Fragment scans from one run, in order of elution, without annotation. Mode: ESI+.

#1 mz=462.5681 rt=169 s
m/z (Th)             RelativeIntensity
443.241              37.5
442.239              100.0
425.212              40.3
353.217              21.4
325.155              23.4
282.115              27.0
155.079              32.6
127.084              33.8
110.067              64.9
101.065              37.2

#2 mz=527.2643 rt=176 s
m/z (Th)             RelativeIntensity
344.163              23.0
343.168              33.7
342.164              100.0
245.114              47.0
189.085              38.1
187.103              16.1
143.079              17.2
136.068              15.7
129.060              20.9
101.069              20.7

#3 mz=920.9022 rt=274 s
m/z (Th)             RelativeIntensity
647.427              56.8
493.219              50.0
385.106              51.7
281.170              50.8
198.054              74.6
189.055              61.0
140.065              49.1
136.073              100.0
120.981              52.5
112.893              53.4

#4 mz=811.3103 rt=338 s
m/z (Th)             RelativeIntensity
696.949              5.6
428.137              12.9
427.140              21.5
426.140              29.3
425.270              7.0
425.135              100.0
409.162              20.4
296.991              5.8
216.112              5.5
188.137              6.3

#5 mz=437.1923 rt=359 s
m/z (Th)             RelativeIntensity
437.195              100.0
391.137              6.9
323.112              8.4
303.120              18.7
211.037              6.7
175.055              6.9
164.924              7.5
163.046              6.8
128.068              7.7
97.986               6.6

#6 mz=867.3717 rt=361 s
m/z (Th)             RelativeIntensity
456.174              7.4
455.169              10.8
454.170              24.5
453.167              100.0
437.196              4.8

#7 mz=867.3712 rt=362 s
m/z (Th)             RelativeIntensity
455.167              10.8
454.169              29.8
453.166              100.0

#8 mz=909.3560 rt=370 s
m/z (Th)             RelativeIntensity
499.161              13.5
495.148              18.6
493.349              11.3
492.134              11.3
491.132              10.9
490.133              10.3
439.189              9.9
438.192              15.8
437.193              100.0
193.138              10.1

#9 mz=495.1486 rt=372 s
m/z (Th)             RelativeIntensity
437.192              100.0
436.210              10.0
385.339              10.8
253.040              10.0
252.930              9.6
203.978              10.5
185.012              10.0
184.107              11.8
184.073              11.8
162.047              10.9

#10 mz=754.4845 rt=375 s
m/z (Th)             RelativeIntensity
439.196              10.2
438.195              18.3
437.193              100.0
339.227              8.0
319.147              7.9
296.960              7.8
284.973              8.0
273.967              7.8
262.961              8.6
184.072              19.5

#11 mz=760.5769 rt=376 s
m/z (Th)             RelativeIntensity
760.582              9.1
577.521              8.8
574.992              9.1
475.331              9.3
438.199              19.7
185.066              19.3
184.070              100.0
177.121              9.0
134.895              10.0
120.985              11.0

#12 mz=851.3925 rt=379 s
m/z (Th)             RelativeIntensity
716.974              12.2
669.786              9.8
648.782              9.4
599.150              11.6
584.948              9.4
447.093              9.9
438.192              16.8
437.192              100.0
368.024              9.4
107.973              14.0

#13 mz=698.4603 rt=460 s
m/z (Th)             RelativeIntensity
551.353              15.4
487.193              11.8
245.131              11.8
204.083              14.7
185.070              15.9
184.070              100.0
147.000              11.7
109.093              11.3
104.104              10.7
86.089               11.3

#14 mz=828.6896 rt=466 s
m/z (Th)             RelativeIntensity
774.501              12.3
773.480              14.3
648.642              16.6
632.624              11.7
630.614              50.9
282.278              18.2
264.265              36.6
245.162              13.7
184.070              100.0
69.010               12.6

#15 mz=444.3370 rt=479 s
m/z (Th)             RelativeIntensity
444.334              100.0
417.345              24.8
385.313              30.6
311.287              28.4
292.227              30.6
285.201              26.6
252.248              27.0
152.107              25.2
137.039              32.9
110.103              25.7

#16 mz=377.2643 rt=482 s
m/z (Th)             RelativeIntensity
209.121              35.9
195.084              40.7
188.137              35.3
182.082              100.0
181.072              38.9
143.081              55.7
132.077              37.7
124.998              34.7
122.086              38.3
99.039               32.9

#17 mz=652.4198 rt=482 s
m/z (Th)             RelativeIntensity
512.398              50.1
511.401              100.0
259.164              19.0
214.141              19.8
184.069              35.6
171.097              40.1
151.077              19.3
125.093              23.1
97.097               21.1
83.083               18.8

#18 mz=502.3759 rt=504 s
m/z (Th)             RelativeIntensity
502.373              100.0
499.663              65.8
256.143              60.2
250.190              56.5
213.020              59.2
201.166              63.9
172.052              85.2
151.997              58.3
135.117              63.0
109.129              62.0

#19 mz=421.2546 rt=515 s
m/z (Th)             RelativeIntensity
421.254              70.2
309.126              77.5
282.171              14.9
199.146              15.3
184.069              16.2
171.133              100.0
154.055              23.6
153.053              66.0
125.058              18.9
81.064               19.6

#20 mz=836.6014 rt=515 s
m/z (Th)             RelativeIntensity
836.590              8.9
721.497              9.3
718.498              11.0
678.467              9.6
656.594              7.8
577.526              11.2
575.505              8.0
283.013              10.1
185.070              8.8
184.070              100.0

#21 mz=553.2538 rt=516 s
m/z (Th)             RelativeIntensity
553.256              100.0
551.626              10.8
551.374              11.1
536.347              9.3
421.196              19.0
283.181              9.3
184.065              16.5
179.177              10.2
119.088              11.9
97.096               9.7

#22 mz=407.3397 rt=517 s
m/z (Th)             RelativeIntensity
407.340              100.0
265.269              4.0
264.264              5.1
237.148              3.3
233.000              4.1
195.087              9.1
185.068              3.3
184.069              4.9
182.078              15.0
102.089              3.1

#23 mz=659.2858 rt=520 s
m/z (Th)             RelativeIntensity
659.285              100.0
639.305              12.3
638.307              12.4
583.244              23.4
582.242              22.4
495.262              13.8
349.743              9.4
335.219              15.0
197.040              10.4
184.069              29.1

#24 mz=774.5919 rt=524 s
m/z (Th)             RelativeIntensity
576.570              5.6
575.554              7.0
574.549              8.5
562.539              6.1
335.215              5.9
264.266              24.4
252.258              5.5
185.073              11.2
184.070              100.0
97.092               5.6

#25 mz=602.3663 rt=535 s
m/z (Th)             RelativeIntensity
602.361              100.0
542.352              45.6
430.212              22.7
407.255              16.0
292.151              70.2
258.142              16.9
256.128              32.0
248.154              26.0
246.149              40.6
95.083               16.5

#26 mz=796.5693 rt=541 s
m/z (Th)             RelativeIntensity
794.610              30.8
783.573              11.9
782.554              13.7
653.536              15.2
621.474              10.3
617.522              10.8
577.525              15.2
201.157              17.2
184.069              100.0
146.977              11.9

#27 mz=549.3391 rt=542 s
m/z (Th)             RelativeIntensity
549.344              100.0
491.331              24.7
490.364              15.7
377.188              16.2
276.129              17.8
247.027              16.2
225.079              23.2
210.143              15.7
166.094              16.2
107.082              18.3

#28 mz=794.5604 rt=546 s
m/z (Th)             RelativeIntensity
790.565              9.6
737.503              10.9
737.465              13.4
652.533              14.4
651.534              22.8
613.512              10.4
606.552              13.1
354.284              9.8
184.069              100.0
146.978              26.5

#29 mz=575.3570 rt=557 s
m/z (Th)             RelativeIntensity
575.359              46.5
573.445              23.9
573.359              15.5
516.334              25.5
515.328              31.5
463.229              23.6
291.131              17.2
251.088              100.0
205.080              27.4
112.927              17.9

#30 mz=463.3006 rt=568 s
m/z (Th)             RelativeIntensity
463.300              100.0
461.350              7.3
460.320              7.3
407.222              8.4
351.174              19.6
243.066              7.6
235.956              7.3
184.064              10.0
182.054              7.7
152.068              8.9

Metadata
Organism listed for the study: Homo sapiens
MS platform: maXis
Preparation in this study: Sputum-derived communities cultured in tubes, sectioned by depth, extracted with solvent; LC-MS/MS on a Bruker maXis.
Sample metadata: material: sputum culture section; treatment: untreated
Project: 3D WinCF Tubes
Repository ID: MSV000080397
